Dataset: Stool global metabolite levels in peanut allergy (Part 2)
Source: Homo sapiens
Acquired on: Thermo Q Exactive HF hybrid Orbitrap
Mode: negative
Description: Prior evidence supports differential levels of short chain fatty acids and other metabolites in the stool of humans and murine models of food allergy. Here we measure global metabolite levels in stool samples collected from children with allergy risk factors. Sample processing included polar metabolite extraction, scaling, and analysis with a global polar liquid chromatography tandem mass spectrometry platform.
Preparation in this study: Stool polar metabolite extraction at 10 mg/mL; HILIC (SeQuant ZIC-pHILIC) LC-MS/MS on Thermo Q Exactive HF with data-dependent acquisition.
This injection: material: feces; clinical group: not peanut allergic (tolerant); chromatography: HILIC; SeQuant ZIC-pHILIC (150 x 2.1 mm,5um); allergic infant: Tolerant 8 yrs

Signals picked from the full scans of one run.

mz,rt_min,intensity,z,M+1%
172.025,9.11,1.5e5,-,-
103.039,9.11,8.6e4,-,-
94.996,9.11,3.9e4,-,-
293.114,9.13,1.2e5,-,-
165.019,9.13,1.2e5,-,-
222.040,9.13,1.1e5,-,-
110.024,9.13,8.2e4,-,-
230.103,9.13,7.7e4,-,-
96.969,9.13,5.8e4,-,-
123.901,9.13,4.8e4,-,-
85.029,9.13,4.7e4,-,-
148.043,9.13,4.4e4,-,-
117.019,9.13,4.2e4,-,-
255.135,9.16,1.4e5,1,14
104.999,9.16,8.8e4,-,-
116.048,9.16,7.2e4,-,-
131.034,9.16,7.0e4,-,-
171.029,9.16,5.7e4,-,-
143.071,9.16,4.6e4,-,-
185.081,9.16,4.4e4,-,-
245.097,9.16,4.4e4,-,-
219.051,9.19,2.1e5,-,-
119.034,9.19,1.3e5,-,-
149.077,9.19,1.2e5,-,-
149.011,9.19,1.1e5,-,-
259.072,9.19,1.1e5,-,-
219.031,9.19,5.6e4,-,-
159.029,9.19,4.4e4,-,-
92.021,9.19,4.1e4,-,-
215.140,9.21,2.5e5,1,10
307.085,9.21,1.5e5,1,18
258.182,9.21,1.3e5,-,-
355.125,9.21,1.3e5,1,30
263.058,9.21,8.6e4,-,-
299.099,9.21,8.2e4,-,-
91.039,9.21,7.9e4,-,-
87.008,9.21,6.8e4,-,-
128.035,9.21,5.4e4,-,-
129.055,9.21,4.5e4,-,-
178.536,9.24,2.2e5,-,-
